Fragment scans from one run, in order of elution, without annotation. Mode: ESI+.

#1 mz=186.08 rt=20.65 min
| m/z | rel. int. |
|---|---|
| 59.932 | 2 |
| 98.114 | 4 |
| 116.140 | 4 |
| 126.051 | 26 |
| 126.966 | 8 |
| 130.119 | 3 |
| 137.974 | 7 |
| 140.070 | 12 |
| 142.080 | 7 |
| 144.026 | 28 |
| 156.036 | 2 |
| 158.005 | 4 |
| 167.984 | 100 |

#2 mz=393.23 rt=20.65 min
| m/z | rel. int. |
|---|---|
| 192.951 | 2 |
| 217.240 | 3 |
| 228.878 | 4 |
| 235.071 | 2 |
| 243.169 | 3 |
| 249.231 | 7 |
| 259.074 | 2 |
| 266.078 | 2 |
| 279.989 | 3 |
| 281.224 | 5 |
| 291.345 | 4 |
| 311.128 | 4 |
| 319.366 | 2 |
| 330.145 | 3 |
| 330.962 | 4 |
| 336.947 | 2 |
| 343.027 | 3 |
| 347.090 | 17 |
| 348.313 | 4 |
| 348.975 | 10 |
| 357.072 | 25 |
| 361.172 | 13 |
| 365.364 | 6 |
| 374.214 | 6 |
| 375.188 | 100 |
| 376.149 | 8 |
| 378.753 | 5 |
| 384.301 | 4 |

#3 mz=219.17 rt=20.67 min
| m/z | rel. int. |
|---|---|
| 133.031 | 2 |
| 161.110 | 2 |
| 173.190 | 5 |
| 175.051 | 3 |
| 177.144 | 4 |
| 187.146 | 3 |
| 191.100 | 2 |
| 201.053 | 15 |
| 201.941 | 3 |
| 203.108 | 100 |
| 204.114 | 2 |

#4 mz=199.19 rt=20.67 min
| m/z | rel. int. |
|---|---|
| 66.961 | 8 |
| 70.067 | 3 |
| 74.105 | 4 |
| 79.077 | 4 |
| 80.955 | 5 |
| 83.069 | 3 |
| 84.097 | 6 |
| 86.120 | 3 |
| 97.960 | 3 |
| 111.022 | 6 |
| 114.086 | 3 |
| 124.087 | 4 |
| 125.098 | 2 |
| 129.110 | 9 |
| 136.006 | 4 |
| 138.008 | 2 |
| 139.147 | 4 |
| 142.975 | 22 |
| 153.002 | 14 |
| 154.052 | 4 |
| 157.095 | 40 |
| 157.917 | 5 |
| 163.954 | 5 |
| 167.118 | 5 |
| 171.168 | 25 |
| 172.126 | 4 |
| 181.045 | 100 |
| 182.045 | 16 |

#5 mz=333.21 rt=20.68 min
| m/z | rel. int. |
|---|---|
| 149.059 | 3 |
| 191.131 | 3 |
| 195.076 | 5 |
| 202.856 | 2 |
| 204.993 | 2 |
| 206.226 | 3 |
| 219.111 | 2 |
| 231.175 | 7 |
| 235.147 | 2 |
| 245.186 | 6 |
| 253.046 | 2 |
| 259.128 | 8 |
| 261.078 | 6 |
| 269.224 | 6 |
| 271.286 | 3 |
| 273.218 | 8 |
| 274.208 | 3 |
| 275.117 | 7 |
| 277.056 | 2 |
| 287.084 | 20 |
| 289.128 | 5 |
| 291.148 | 4 |
| 297.187 | 11 |
| 301.253 | 4 |
| 305.288 | 7 |
| 315.143 | 100 |
| 316.210 | 7 |

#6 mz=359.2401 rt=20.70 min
| m/z | rel. int. |
|---|---|
| 192.183 | 2 |
| 194.232 | 2 |
| 215.019 | 6 |
| 227.121 | 3 |
| 231.239 | 4 |
| 275.312 | 3 |
| 281.281 | 4 |
| 289.682 | 3 |
| 295.128 | 5 |
| 297.148 | 3 |
| 299.131 | 7 |
| 303.285 | 6 |
| 305.095 | 5 |
| 309.279 | 2 |
| 312.232 | 4 |
| 313.176 | 17 |
| 314.089 | 11 |
| 315.270 | 14 |
| 316.150 | 4 |
| 316.949 | 3 |
| 322.234 | 2 |
| 323.301 | 19 |
| 327.399 | 11 |
| 330.769 | 4 |
| 340.107 | 7 |
| 341.122 | 100 |
| 342.306 | 7 |
| 344.368 | 3 |

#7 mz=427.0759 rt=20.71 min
| m/z | rel. int. |
|---|---|
| 129.132 | 6 |
| 227.079 | 4 |
| 240.891 | 4 |
| 245.114 | 5 |
| 269.161 | 12 |
| 287.181 | 6 |
| 299.269 | 8 |
| 300.188 | 4 |
| 313.124 | 4 |
| 320.738 | 6 |
| 329.100 | 6 |
| 336.401 | 4 |
| 341.409 | 6 |
| 362.978 | 8 |
| 364.345 | 4 |
| 367.215 | 11 |
| 368.929 | 6 |
| 370.876 | 23 |
| 381.245 | 17 |
| 382.227 | 8 |
| 382.909 | 8 |
| 390.232 | 10 |
| 391.137 | 12 |
| 397.490 | 6 |
| 399.289 | 5 |
| 408.144 | 34 |
| 409.146 | 100 |
| 410.374 | 4 |

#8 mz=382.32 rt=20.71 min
| m/z | rel. int. |
|---|---|
| 160.022 | 6 |
| 175.019 | 36 |
| 216.237 | 6 |
| 228.290 | 4 |
| 230.797 | 3 |
| 242.203 | 3 |
| 247.864 | 5 |
| 262.259 | 5 |
| 293.166 | 6 |
| 298.373 | 3 |
| 303.231 | 11 |
| 304.116 | 7 |
| 306.967 | 7 |
| 308.302 | 3 |
| 319.304 | 14 |
| 323.017 | 18 |
| 337.224 | 23 |
| 338.273 | 10 |
| 339.116 | 5 |
| 345.327 | 4 |
| 345.895 | 8 |
| 347.232 | 3 |
| 354.205 | 12 |
| 364.069 | 100 |
| 364.972 | 40 |
| 366.084 | 8 |
| 367.245 | 4 |
| 369.232 | 5 |

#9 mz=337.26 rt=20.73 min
| m/z | rel. int. |
|---|---|
| 99.880 | 2 |
| 103.133 | 4 |
| 151.078 | 3 |
| 174.952 | 3 |
| 176.956 | 2 |
| 203.057 | 2 |
| 205.107 | 3 |
| 220.222 | 3 |
| 221.132 | 5 |
| 227.107 | 3 |
| 255.076 | 6 |
| 265.325 | 2 |
| 273.204 | 9 |
| 275.196 | 3 |
| 277.036 | 5 |
| 291.087 | 15 |
| 291.952 | 6 |
| 292.980 | 4 |
| 294.314 | 3 |
| 295.233 | 4 |
| 301.172 | 15 |
| 305.204 | 4 |
| 319.040 | 100 |
| 320.114 | 9 |
| 323.070 | 3 |

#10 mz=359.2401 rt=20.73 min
| m/z | rel. int. |
|---|---|
| 185.135 | 13 |
| 261.185 | 7 |
| 263.099 | 5 |
| 267.287 | 5 |
| 270.997 | 12 |
| 272.059 | 13 |
| 279.152 | 6 |
| 285.184 | 5 |
| 299.247 | 16 |
| 300.234 | 7 |
| 301.308 | 15 |
| 302.256 | 10 |
| 304.136 | 6 |
| 314.261 | 10 |
| 315.148 | 24 |
| 316.128 | 7 |
| 317.174 | 12 |
| 318.138 | 9 |
| 324.249 | 23 |
| 324.898 | 7 |
| 328.308 | 9 |
| 331.297 | 8 |
| 333.085 | 7 |
| 340.333 | 9 |
| 341.297 | 19 |
| 342.131 | 100 |
| 343.073 | 28 |
| 351.167 | 5 |

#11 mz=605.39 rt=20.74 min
| m/z | rel. int. |
|---|---|
| 258.066 | 10 |
| 284.128 | 9 |
| 413.096 | 8 |
| 425.407 | 5 |
| 429.522 | 29 |
| 447.354 | 19 |
| 458.941 | 18 |
| 475.344 | 6 |
| 477.410 | 10 |
| 491.383 | 10 |
| 525.136 | 9 |
| 528.125 | 11 |
| 531.330 | 9 |
| 544.237 | 9 |
| 545.316 | 100 |
| 546.406 | 25 |
| 547.331 | 7 |
| 550.936 | 12 |
| 559.345 | 7 |
| 559.914 | 12 |
| 561.154 | 15 |
| 561.666 | 9 |
| 569.172 | 36 |
| 569.725 | 11 |
| 586.829 | 33 |
| 587.460 | 43 |
| 588.391 | 7 |
| 595.729 | 8 |

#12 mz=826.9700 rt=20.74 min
| m/z | rel. int. |
|---|---|
| 307.917 | 4 |
| 453.167 | 3 |
| 477.091 | 33 |
| 512.146 | 34 |
| 527.284 | 27 |
| 571.219 | 9 |
| 583.050 | 42 |
| 598.921 | 14 |
| 612.705 | 8 |
| 619.114 | 13 |
| 634.792 | 16 |
| 652.198 | 10 |
| 707.584 | 45 |
| 719.192 | 10 |
| 721.423 | 32 |
| 723.091 | 16 |
| 725.064 | 34 |
| 745.281 | 28 |
| 763.654 | 17 |
| 781.115 | 17 |
| 782.347 | 51 |
| 790.167 | 5 |
| 791.274 | 60 |
| 808.113 | 17 |
| 809.292 | 100 |

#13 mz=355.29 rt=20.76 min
| m/z | rel. int. |
|---|---|
| 102.955 | 46 |
| 103.920 | 17 |
| 135.041 | 6 |
| 175.003 | 51 |
| 175.989 | 41 |
| 191.096 | 6 |
| 198.246 | 3 |
| 218.170 | 3 |
| 234.781 | 5 |
| 248.875 | 5 |
| 255.045 | 5 |
| 258.079 | 4 |
| 263.205 | 5 |
| 275.233 | 5 |
| 282.162 | 5 |
| 288.272 | 5 |
| 291.154 | 7 |
| 295.173 | 13 |
| 296.194 | 13 |
| 309.178 | 15 |
| 310.067 | 27 |
| 313.206 | 12 |
| 313.912 | 7 |
| 319.208 | 18 |
| 327.191 | 14 |
| 332.005 | 6 |
| 337.087 | 100 |
| 338.046 | 44 |

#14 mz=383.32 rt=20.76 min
| m/z | rel. int. |
|---|---|
| 174.831 | 5 |
| 175.972 | 4 |
| 187.146 | 3 |
| 201.137 | 4 |
| 240.303 | 2 |
| 241.088 | 3 |
| 258.889 | 3 |
| 261.208 | 3 |
| 272.123 | 2 |
| 320.081 | 2 |
| 323.299 | 6 |
| 327.120 | 4 |
| 329.099 | 7 |
| 337.117 | 9 |
| 337.879 | 2 |
| 339.364 | 3 |
| 347.155 | 10 |
| 351.122 | 12 |
| 354.735 | 3 |
| 356.218 | 3 |
| 365.107 | 100 |
| 366.191 | 11 |
| 374.306 | 2 |

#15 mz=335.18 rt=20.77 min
| m/z | rel. int. |
|---|---|
| 120.975 | 2 |
| 129.152 | 2 |
| 153.024 | 2 |
| 188.949 | 3 |
| 193.110 | 2 |
| 207.095 | 2 |
| 211.215 | 4 |
| 219.122 | 3 |
| 245.273 | 3 |
| 261.112 | 3 |
| 271.280 | 5 |
| 273.165 | 4 |
| 275.252 | 7 |
| 289.123 | 11 |
| 291.315 | 4 |
| 293.281 | 4 |
| 299.025 | 22 |
| 303.137 | 3 |
| 316.328 | 2 |
| 317.127 | 100 |
| 317.997 | 9 |

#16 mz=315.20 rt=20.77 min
| m/z | rel. int. |
|---|---|
| 161.145 | 4 |
| 181.188 | 2 |
| 188.089 | 2 |
| 193.228 | 2 |
| 205.138 | 3 |
| 213.223 | 4 |
| 215.198 | 2 |
| 231.156 | 2 |
| 241.147 | 14 |
| 243.212 | 6 |
| 252.980 | 4 |
| 255.118 | 12 |
| 256.076 | 5 |
| 257.130 | 3 |
| 259.114 | 3 |
| 261.168 | 3 |
| 269.076 | 15 |
| 271.101 | 12 |
| 273.334 | 7 |
| 279.182 | 11 |
| 287.200 | 21 |
| 294.061 | 2 |
| 297.055 | 100 |
| 297.973 | 8 |

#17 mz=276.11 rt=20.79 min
| m/z | rel. int. |
|---|---|
| 120.049 | 3 |
| 138.120 | 4 |
| 147.932 | 4 |
| 163.043 | 3 |
| 166.150 | 2 |
| 174.027 | 6 |
| 174.971 | 5 |
| 178.115 | 3 |
| 186.012 | 7 |
| 190.044 | 6 |
| 202.198 | 6 |
| 203.130 | 3 |
| 204.258 | 3 |
| 216.191 | 6 |
| 218.258 | 5 |
| 220.042 | 4 |
| 227.846 | 4 |
| 230.150 | 17 |
| 232.125 | 14 |
| 232.955 | 3 |
| 234.208 | 12 |
| 244.173 | 13 |
| 246.066 | 4 |
| 248.194 | 15 |
| 257.149 | 9 |
| 258.112 | 100 |
| 259.069 | 4 |
| 267.744 | 3 |

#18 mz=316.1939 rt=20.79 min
| m/z | rel. int. |
|---|---|
| 186.077 | 8 |
| 215.115 | 7 |
| 232.063 | 100 |
| 256.233 | 3 |
| 270.225 | 24 |
| 272.153 | 2 |
| 274.135 | 2 |
| 280.315 | 3 |
| 288.068 | 2 |
| 298.074 | 45 |
| 299.131 | 4 |

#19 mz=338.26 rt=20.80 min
| m/z | rel. int. |
|---|---|
| 114.147 | 4 |
| 134.003 | 4 |
| 155.173 | 3 |
| 176.098 | 5 |
| 178.136 | 3 |
| 200.019 | 4 |
| 230.075 | 4 |
| 252.158 | 7 |
| 254.127 | 6 |
| 256.236 | 4 |
| 271.236 | 3 |
| 274.866 | 3 |
| 276.165 | 8 |
| 278.173 | 14 |
| 279.035 | 7 |
| 280.283 | 5 |
| 288.148 | 4 |
| 290.006 | 3 |
| 292.216 | 21 |
| 293.194 | 18 |
| 294.328 | 5 |
| 295.072 | 4 |
| 302.110 | 10 |
| 303.226 | 7 |
| 309.145 | 13 |
| 310.276 | 16 |
| 320.145 | 100 |
| 321.150 | 34 |

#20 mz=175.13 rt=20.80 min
| m/z | rel. int. |
|---|---|
| 74.947 | 4 |
| 87.047 | 4 |
| 93.041 | 5 |
| 97.046 | 3 |
| 102.958 | 27 |
| 104.991 | 12 |
| 115.058 | 10 |
| 119.028 | 21 |
| 128.082 | 17 |
| 132.950 | 52 |
| 133.940 | 88 |
| 139.029 | 24 |
| 143.918 | 30 |
| 147.016 | 100 |
| 148.013 | 12 |
| 158.032 | 3 |
| 160.021 | 8 |
| 163.199 | 15 |

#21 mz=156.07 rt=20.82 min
| m/z | rel. int. |
|---|---|
| 68.033 | 2 |
| 73.026 | 12 |
| 73.985 | 3 |
| 96.076 | 8 |
| 96.971 | 3 |
| 109.975 | 29 |
| 113.881 | 79 |
| 114.859 | 6 |
| 125.899 | 11 |
| 127.997 | 9 |
| 137.965 | 100 |
| 139.154 | 10 |

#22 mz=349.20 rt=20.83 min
| m/z | rel. int. |
|---|---|
| 190.943 | 4 |
| 197.024 | 3 |
| 199.107 | 4 |
| 202.093 | 5 |
| 203.118 | 3 |
| 209.063 | 4 |
| 222.018 | 3 |
| 225.161 | 5 |
| 237.181 | 3 |
| 246.219 | 3 |
| 247.236 | 3 |
| 268.261 | 5 |
| 271.226 | 3 |
| 275.114 | 2 |
| 277.212 | 2 |
| 285.256 | 5 |
| 289.053 | 6 |
| 290.980 | 3 |
| 295.285 | 4 |
| 303.122 | 21 |
| 304.213 | 3 |
| 307.052 | 5 |
| 313.161 | 21 |
| 317.044 | 4 |
| 321.223 | 7 |
| 330.189 | 6 |
| 331.104 | 100 |
| 332.030 | 6 |

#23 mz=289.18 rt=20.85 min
| m/z | rel. int. |
|---|---|
| 191.101 | 11 |
| 195.087 | 2 |
| 201.036 | 3 |
| 225.208 | 2 |
| 227.189 | 3 |
| 228.205 | 4 |
| 229.116 | 4 |
| 233.178 | 4 |
| 243.097 | 13 |
| 244.246 | 3 |
| 245.213 | 5 |
| 246.978 | 3 |
| 253.056 | 5 |
| 261.043 | 9 |
| 271.148 | 100 |
| 272.125 | 4 |

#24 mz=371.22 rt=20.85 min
| m/z | rel. int. |
|---|---|
| 171.073 | 4 |
| 175.063 | 4 |
| 203.246 | 6 |
| 230.075 | 7 |
| 230.957 | 7 |
| 241.153 | 5 |
| 246.037 | 6 |
| 247.064 | 4 |
| 257.058 | 7 |
| 259.211 | 4 |
| 261.272 | 4 |
| 275.086 | 5 |
| 296.946 | 5 |
| 307.242 | 4 |
| 311.143 | 12 |
| 313.088 | 9 |
| 315.174 | 10 |
| 325.128 | 9 |
| 326.237 | 6 |
| 327.176 | 4 |
| 329.154 | 4 |
| 335.107 | 17 |
| 339.208 | 16 |
| 341.010 | 4 |
| 342.951 | 4 |
| 352.138 | 7 |
| 353.120 | 100 |
| 354.147 | 20 |

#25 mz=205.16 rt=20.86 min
| m/z | rel. int. |
|---|---|
| 86.990 | 2 |
| 94.942 | 33 |
| 106.985 | 5 |
| 111.089 | 3 |
| 121.078 | 10 |
| 125.943 | 2 |
| 127.038 | 13 |
| 135.020 | 100 |
| 145.124 | 18 |
| 147.194 | 8 |
| 149.127 | 10 |
| 159.092 | 7 |
| 160.209 | 4 |
| 161.180 | 3 |
| 164.170 | 3 |
| 169.094 | 19 |
| 176.007 | 2 |
| 177.113 | 30 |
| 186.157 | 8 |
| 187.033 | 76 |
| 188.144 | 23 |

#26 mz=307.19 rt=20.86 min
| m/z | rel. int. |
|---|---|
| 148.966 | 3 |
| 175.019 | 4 |
| 195.147 | 4 |
| 201.128 | 2 |
| 203.133 | 3 |
| 206.104 | 3 |
| 215.090 | 4 |
| 217.074 | 3 |
| 219.204 | 5 |
| 220.200 | 3 |
| 221.099 | 3 |
| 225.207 | 5 |
| 233.213 | 3 |
| 244.995 | 3 |
| 247.118 | 10 |
| 247.834 | 4 |
| 250.995 | 2 |
| 261.115 | 8 |
| 263.084 | 3 |
| 265.172 | 4 |
| 265.846 | 2 |
| 271.203 | 21 |
| 275.067 | 10 |
| 276.150 | 3 |
| 279.072 | 4 |
| 288.073 | 4 |
| 289.052 | 100 |
| 290.293 | 8 |

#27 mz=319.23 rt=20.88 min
| m/z | rel. int. |
|---|---|
| 191.211 | 3 |
| 195.206 | 3 |
| 229.211 | 3 |
| 231.205 | 5 |
| 233.153 | 3 |
| 245.110 | 3 |
| 246.070 | 3 |
| 255.215 | 5 |
| 257.306 | 2 |
| 259.202 | 6 |
| 261.010 | 5 |
| 263.267 | 4 |
| 273.190 | 12 |
| 277.232 | 3 |
| 283.146 | 15 |
| 289.164 | 3 |
| 291.141 | 9 |
| 301.149 | 100 |
| 302.146 | 3 |

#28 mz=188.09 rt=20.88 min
| m/z | rel. int. |
|---|---|
| 83.871 | 4 |
| 86.051 | 6 |
| 88.980 | 3 |
| 93.928 | 3 |
| 96.072 | 3 |
| 109.889 | 3 |
| 111.009 | 4 |
| 116.042 | 3 |
| 125.979 | 44 |
| 128.123 | 24 |
| 129.042 | 9 |
| 142.002 | 13 |
| 143.958 | 3 |
| 146.044 | 11 |
| 156.167 | 8 |
| 159.824 | 14 |
| 166.981 | 4 |
| 169.916 | 100 |
| 171.012 | 7 |
| 173.034 | 3 |

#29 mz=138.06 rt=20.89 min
| m/z | rel. int. |
|---|---|
| 69.031 | 2 |
| 81.983 | 4 |
| 94.029 | 3 |
| 95.961 | 100 |
| 96.977 | 29 |
| 110.114 | 2 |
| 119.969 | 27 |
| 120.984 | 7 |

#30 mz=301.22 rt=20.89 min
| m/z | rel. int. |
|---|---|
| 159.077 | 5 |
| 182.097 | 3 |
| 185.014 | 5 |
| 199.200 | 4 |
| 201.175 | 5 |
| 205.205 | 7 |
| 223.204 | 5 |
| 225.172 | 4 |
| 227.129 | 8 |
| 229.085 | 4 |
| 231.207 | 4 |
| 237.072 | 6 |
| 239.087 | 5 |
| 241.093 | 10 |
| 243.126 | 3 |
| 245.287 | 7 |
| 255.129 | 17 |
| 257.103 | 4 |
| 258.105 | 5 |
| 259.150 | 16 |
| 263.178 | 4 |
| 265.319 | 12 |
| 269.135 | 3 |
| 271.065 | 5 |
| 273.081 | 11 |
| 274.221 | 3 |
| 282.996 | 100 |
| 284.286 | 4 |

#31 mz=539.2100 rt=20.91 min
| m/z | rel. int. |
|---|---|
| 194.836 | 5 |
| 281.199 | 29 |
| 295.193 | 5 |
| 301.054 | 4 |
| 367.171 | 36 |
| 411.227 | 7 |
| 412.220 | 4 |
| 416.070 | 7 |
| 448.775 | 6 |
| 450.741 | 4 |
| 453.070 | 41 |
| 454.005 | 6 |
| 461.431 | 6 |
| 471.452 | 10 |
| 477.454 | 5 |
| 479.168 | 12 |
| 480.968 | 7 |
| 485.295 | 4 |
| 493.216 | 26 |
| 494.227 | 6 |
| 495.413 | 15 |
| 496.977 | 8 |
| 501.436 | 4 |
| 503.114 | 21 |
| 504.089 | 9 |
| 520.199 | 5 |
| 521.082 | 100 |
| 521.818 | 11 |

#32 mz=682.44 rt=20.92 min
| m/z | rel. int. |
|---|---|
| 268.136 | 25 |
| 295.277 | 14 |
| 303.042 | 30 |
| 343.277 | 16 |
| 402.018 | 20 |
| 415.113 | 39 |
| 457.413 | 40 |
| 468.486 | 29 |
| 480.250 | 26 |
| 484.989 | 17 |
| 509.303 | 23 |
| 513.171 | 15 |
| 522.122 | 19 |
| 523.167 | 14 |
| 564.753 | 16 |
| 567.248 | 31 |
| 569.089 | 15 |
| 579.197 | 20 |
| 619.360 | 37 |
| 620.380 | 30 |
| 637.502 | 14 |
| 641.202 | 53 |
| 645.284 | 32 |
| 646.171 | 70 |
| 646.906 | 30 |
| 655.443 | 19 |
| 664.214 | 100 |
| 664.921 | 59 |

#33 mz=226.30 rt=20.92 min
| m/z | rel. int. |
|---|---|
| 83.966 | 3 |
| 95.120 | 3 |
| 107.085 | 3 |
| 110.024 | 3 |
| 115.037 | 3 |
| 124.072 | 5 |
| 130.061 | 6 |
| 131.006 | 5 |
| 134.009 | 5 |
| 154.123 | 15 |
| 163.871 | 3 |
| 165.114 | 3 |
| 166.171 | 11 |
| 167.035 | 2 |
| 178.132 | 8 |
| 180.134 | 29 |
| 182.127 | 8 |
| 183.215 | 7 |
| 184.158 | 19 |
| 184.881 | 10 |
| 185.922 | 3 |
| 190.243 | 5 |
| 198.025 | 17 |
| 199.152 | 6 |
| 207.164 | 5 |
| 207.941 | 100 |
| 209.152 | 25 |
| 211.181 | 17 |

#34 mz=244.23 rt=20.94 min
| m/z | rel. int. |
|---|---|
| 184.226 | 2 |
| 198.028 | 6 |
| 199.992 | 3 |
| 202.065 | 4 |
| 202.860 | 4 |
| 208.250 | 2 |
| 213.083 | 2 |
| 216.166 | 8 |
| 226.106 | 44 |
| 227.122 | 100 |
| 229.280 | 4 |

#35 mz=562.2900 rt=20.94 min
| m/z | rel. int. |
|---|---|
| 259.081 | 11 |
| 293.142 | 14 |
| 316.955 | 16 |
| 336.037 | 6 |
| 355.303 | 16 |
| 381.425 | 7 |
| 406.717 | 9 |
| 412.054 | 9 |
| 425.068 | 8 |
| 431.336 | 8 |
| 472.235 | 7 |
| 473.138 | 7 |
| 479.959 | 17 |
| 488.247 | 19 |
| 493.139 | 9 |
| 501.234 | 7 |
| 504.889 | 15 |
| 516.225 | 19 |
| 517.064 | 15 |
| 518.081 | 27 |
| 519.297 | 14 |
| 526.150 | 27 |
| 527.381 | 17 |
| 530.322 | 9 |
| 535.142 | 13 |
| 543.514 | 26 |
| 544.194 | 100 |
| 545.256 | 28 |

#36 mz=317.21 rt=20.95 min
| m/z | rel. int. |
|---|---|
| 149.090 | 4 |
| 175.052 | 4 |
| 189.100 | 3 |
| 201.203 | 2 |
| 202.929 | 2 |
| 211.193 | 5 |
| 215.229 | 4 |
| 221.023 | 2 |
| 225.222 | 5 |
| 231.146 | 2 |
| 232.185 | 7 |
| 233.029 | 12 |
| 235.216 | 4 |
| 243.133 | 3 |
| 253.217 | 6 |
| 255.190 | 8 |
| 257.206 | 7 |
| 259.218 | 4 |
| 261.209 | 3 |
| 271.069 | 33 |
| 271.922 | 2 |
| 274.975 | 4 |
| 281.077 | 8 |
| 285.006 | 5 |
| 289.146 | 7 |
| 299.086 | 100 |
| 300.200 | 12 |
| 315.018 | 2 |

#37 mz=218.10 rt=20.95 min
| m/z | rel. int. |
|---|---|
| 72.893 | 2 |
| 83.892 | 3 |
| 125.899 | 18 |
| 132.974 | 3 |
| 134.021 | 2 |
| 138.034 | 12 |
| 139.869 | 4 |
| 144.090 | 4 |
| 145.069 | 3 |
| 158.134 | 4 |
| 159.073 | 3 |
| 162.056 | 11 |
| 164.191 | 2 |
| 168.062 | 41 |
| 169.904 | 4 |
| 171.864 | 3 |
| 173.133 | 8 |
| 174.088 | 5 |
| 175.127 | 5 |
| 176.083 | 14 |
| 176.919 | 19 |
| 182.157 | 3 |
| 186.104 | 48 |
| 190.099 | 17 |
| 191.057 | 3 |
| 200.075 | 100 |
| 201.092 | 13 |
| 203.083 | 7 |

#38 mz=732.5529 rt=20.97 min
| m/z | rel. int. |
|---|---|
| 229.046 | 8 |
| 237.115 | 9 |
| 287.282 | 5 |
| 350.083 | 3 |
| 376.886 | 17 |
| 407.202 | 16 |
| 423.032 | 18 |
| 476.316 | 13 |
| 504.694 | 13 |
| 523.243 | 49 |
| 527.196 | 17 |
| 542.451 | 9 |
| 554.324 | 25 |
| 584.964 | 10 |
| 604.468 | 6 |
| 626.279 | 6 |
| 626.889 | 23 |
| 653.426 | 15 |
| 664.529 | 10 |
| 670.333 | 3 |
| 672.784 | 7 |
| 686.760 | 23 |
| 697.382 | 6 |
| 700.205 | 16 |
| 713.600 | 21 |
| 714.343 | 100 |
| 715.029 | 43 |
| 715.636 | 35 |

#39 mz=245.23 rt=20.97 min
| m/z | rel. int. |
|---|---|
| 97.894 | 3 |
| 107.888 | 3 |
| 128.085 | 3 |
| 133.030 | 3 |
| 137.152 | 5 |
| 140.924 | 3 |
| 145.145 | 2 |
| 151.132 | 3 |
| 156.989 | 3 |
| 163.098 | 5 |
| 177.150 | 4 |
| 183.049 | 3 |
| 184.947 | 11 |
| 185.949 | 3 |
| 187.007 | 12 |
| 189.075 | 3 |
| 198.993 | 26 |
| 203.111 | 16 |
| 209.003 | 5 |
| 212.182 | 3 |
| 213.039 | 5 |
| 217.196 | 19 |
| 218.239 | 5 |
| 225.195 | 3 |
| 227.136 | 100 |
| 228.064 | 78 |
| 229.070 | 10 |
| 235.984 | 5 |

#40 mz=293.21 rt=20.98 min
| m/z | rel. int. |
|---|---|
| 143.115 | 4 |
| 146.892 | 3 |
| 148.180 | 3 |
| 167.177 | 4 |
| 175.074 | 3 |
| 185.099 | 4 |
| 203.235 | 4 |
| 205.131 | 3 |
| 205.982 | 3 |
| 207.201 | 3 |
| 219.152 | 13 |
| 220.206 | 14 |
| 232.128 | 4 |
| 232.966 | 5 |
| 234.178 | 3 |
| 246.294 | 4 |
| 247.201 | 25 |
| 248.187 | 8 |
| 249.127 | 13 |
| 251.087 | 6 |
| 257.125 | 14 |
| 260.938 | 8 |
| 263.145 | 4 |
| 264.200 | 4 |
| 265.270 | 16 |
| 275.059 | 100 |
| 276.098 | 12 |
| 278.060 | 5 |

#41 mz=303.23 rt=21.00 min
| m/z | rel. int. |
|---|---|
| 161.068 | 2 |
| 162.183 | 3 |
| 167.160 | 3 |
| 175.113 | 5 |
| 187.211 | 3 |
| 189.011 | 4 |
| 193.148 | 2 |
| 205.189 | 4 |
| 215.140 | 6 |
| 217.092 | 2 |
| 225.072 | 4 |
| 227.089 | 2 |
| 229.125 | 5 |
| 232.201 | 3 |
| 240.864 | 2 |
| 243.139 | 15 |
| 244.236 | 3 |
| 245.108 | 4 |
| 257.135 | 18 |
| 258.085 | 5 |
| 259.069 | 3 |
| 260.929 | 10 |
| 267.191 | 11 |
| 275.104 | 12 |
| 276.338 | 2 |
| 285.101 | 100 |
| 286.216 | 11 |
| 287.209 | 4 |

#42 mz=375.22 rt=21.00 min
| m/z | rel. int. |
|---|---|
| 187.094 | 3 |
| 189.222 | 2 |
| 206.048 | 3 |
| 241.223 | 2 |
| 242.184 | 3 |
| 242.975 | 4 |
| 247.103 | 11 |
| 251.077 | 3 |
| 255.099 | 2 |
| 261.066 | 4 |
| 273.167 | 8 |
| 293.260 | 3 |
| 295.082 | 3 |
| 301.165 | 7 |
| 304.937 | 5 |
| 311.152 | 6 |
| 315.205 | 11 |
| 328.203 | 6 |
| 329.138 | 18 |
| 330.223 | 9 |
| 331.267 | 11 |
| 332.205 | 5 |
| 338.784 | 4 |
| 339.328 | 14 |
| 347.260 | 4 |
| 356.298 | 17 |
| 357.160 | 100 |
| 358.126 | 14 |

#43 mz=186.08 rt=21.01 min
| m/z | rel. int. |
|---|---|
| 60.026 | 2 |
| 125.986 | 26 |
| 127.037 | 7 |
| 130.025 | 3 |
| 138.183 | 6 |
| 140.095 | 5 |
| 141.961 | 3 |
| 144.061 | 14 |
| 158.094 | 3 |
| 168.019 | 100 |
| 171.064 | 3 |

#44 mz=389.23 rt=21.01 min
| m/z | rel. int. |
|---|---|
| 181.090 | 6 |
| 211.097 | 3 |
| 221.007 | 4 |
| 229.234 | 4 |
| 243.209 | 4 |
| 261.267 | 6 |
| 265.210 | 4 |
| 273.095 | 2 |
| 275.201 | 2 |
| 277.009 | 4 |
| 295.263 | 4 |
| 299.151 | 2 |
| 301.166 | 8 |
| 309.119 | 4 |
| 325.216 | 5 |
| 327.311 | 16 |
| 329.291 | 6 |
| 335.168 | 3 |
| 343.093 | 5 |
| 344.277 | 4 |
| 345.280 | 20 |
| 353.164 | 26 |
| 357.156 | 5 |
| 361.138 | 9 |
| 361.802 | 2 |
| 366.684 | 3 |
| 371.176 | 100 |
| 372.185 | 6 |

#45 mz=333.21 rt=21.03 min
| m/z | rel. int. |
|---|---|
| 153.110 | 4 |
| 179.123 | 3 |
| 179.917 | 3 |
| 180.934 | 5 |
| 188.999 | 2 |
| 205.000 | 3 |
| 219.149 | 3 |
| 221.097 | 20 |
| 225.188 | 3 |
| 227.214 | 7 |
| 243.090 | 2 |
| 245.251 | 3 |
| 255.185 | 3 |
| 259.121 | 3 |
| 269.161 | 5 |
| 271.157 | 5 |
| 273.294 | 3 |
| 275.187 | 3 |
| 277.286 | 7 |
| 278.227 | 2 |
| 287.275 | 10 |
| 288.202 | 6 |
| 289.219 | 8 |
| 291.098 | 4 |
| 297.175 | 11 |
| 305.081 | 6 |
| 315.086 | 100 |
| 316.143 | 9 |

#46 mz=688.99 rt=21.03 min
| m/z | rel. int. |
|---|---|
| 304.844 | 8 |
| 372.171 | 17 |
| 440.151 | 8 |
| 486.979 | 8 |
| 527.225 | 14 |
| 542.038 | 25 |
| 555.946 | 12 |
| 559.284 | 8 |
| 561.255 | 9 |
| 564.497 | 17 |
| 566.508 | 13 |
| 570.579 | 8 |
| 598.877 | 33 |
| 604.007 | 10 |
| 624.778 | 7 |
| 632.309 | 11 |
| 634.399 | 14 |
| 644.327 | 11 |
| 645.423 | 24 |
| 651.894 | 12 |
| 652.397 | 9 |
| 653.287 | 23 |
| 656.298 | 23 |
| 657.611 | 7 |
| 659.499 | 15 |
| 666.396 | 8 |
| 670.103 | 53 |
| 671.140 | 100 |

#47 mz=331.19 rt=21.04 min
| m/z | rel. int. |
|---|---|
| 173.050 | 6 |
| 179.148 | 3 |
| 183.192 | 3 |
| 190.028 | 3 |
| 203.044 | 3 |
| 216.178 | 2 |
| 229.108 | 3 |
| 232.050 | 2 |
| 234.053 | 4 |
| 235.168 | 2 |
| 237.166 | 3 |
| 239.034 | 4 |
| 245.116 | 5 |
| 249.153 | 11 |
| 257.159 | 3 |
| 267.087 | 6 |
| 268.088 | 3 |
| 271.214 | 5 |
| 272.142 | 4 |
| 273.303 | 4 |
| 285.253 | 20 |
| 287.116 | 10 |
| 289.223 | 10 |
| 295.350 | 5 |
| 303.086 | 8 |
| 313.096 | 100 |
| 314.245 | 16 |
| 317.209 | 2 |

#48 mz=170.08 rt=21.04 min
| m/z | rel. int. |
|---|---|
| 83.956 | 4 |
| 95.892 | 4 |
| 109.925 | 11 |
| 111.101 | 11 |
| 124.124 | 10 |
| 124.993 | 6 |
| 125.916 | 16 |
| 127.166 | 5 |
| 128.051 | 43 |
| 138.073 | 6 |
| 140.988 | 2 |
| 152.004 | 100 |
| 152.975 | 12 |

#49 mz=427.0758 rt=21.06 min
| m/z | rel. int. |
|---|---|
| 145.037 | 3 |
| 210.211 | 2 |
| 224.925 | 3 |
| 268.950 | 9 |
| 280.123 | 3 |
| 281.134 | 2 |
| 287.181 | 3 |
| 289.002 | 3 |
| 299.195 | 4 |
| 311.290 | 3 |
| 337.407 | 3 |
| 347.201 | 7 |
| 356.355 | 4 |
| 363.347 | 11 |
| 365.035 | 3 |
| 367.070 | 3 |
| 368.881 | 3 |
| 370.982 | 4 |
| 378.192 | 3 |
| 380.919 | 4 |
| 381.432 | 2 |
| 382.325 | 8 |
| 383.249 | 6 |
| 385.187 | 3 |
| 390.851 | 4 |
| 408.175 | 32 |
| 408.986 | 100 |
| 409.928 | 9 |

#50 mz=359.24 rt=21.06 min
| m/z | rel. int. |
|---|---|
| 177.229 | 3 |
| 203.262 | 4 |
| 209.807 | 3 |
| 217.171 | 5 |
| 231.107 | 10 |
| 233.155 | 5 |
| 237.144 | 5 |
| 239.148 | 4 |
| 256.052 | 4 |
| 257.189 | 5 |
| 269.277 | 4 |
| 272.208 | 4 |
| 285.094 | 3 |
| 295.136 | 4 |
| 296.068 | 4 |
| 297.050 | 8 |
| 298.969 | 13 |
| 300.341 | 6 |
| 313.172 | 16 |
| 314.272 | 5 |
| 315.312 | 13 |
| 316.050 | 3 |
| 323.085 | 6 |
| 327.130 | 4 |
| 331.268 | 15 |
| 340.143 | 7 |
| 341.034 | 100 |
| 341.972 | 13 |

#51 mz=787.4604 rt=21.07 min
| m/z | rel. int. |
|---|---|
| 361.333 | 4 |
| 383.190 | 3 |
| 393.480 | 8 |
| 413.206 | 2 |
| 437.230 | 8 |
| 441.288 | 2 |
| 483.966 | 9 |
| 484.977 | 15 |
| 489.700 | 6 |
| 531.307 | 2 |
| 542.098 | 7 |
| 548.285 | 7 |
| 603.457 | 2 |
| 611.203 | 3 |
| 655.795 | 2 |
| 662.056 | 11 |
| 669.275 | 3 |
| 697.646 | 6 |
| 705.253 | 5 |
| 727.444 | 4 |
| 733.507 | 10 |
| 743.413 | 27 |
| 751.597 | 22 |
| 769.116 | 100 |
| 778.652 | 7 |

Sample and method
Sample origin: Ircinia campana
Mass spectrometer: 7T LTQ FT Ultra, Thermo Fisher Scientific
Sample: treatment: inhalant reef water; material: seawater dissolved organic matter extract; setting: near-shore hard bottom reef; method: reverse phase LC, positive ESI, FT-ICR
Title: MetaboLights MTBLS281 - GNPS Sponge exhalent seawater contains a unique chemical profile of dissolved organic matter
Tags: Coral reef sea water
MassIVE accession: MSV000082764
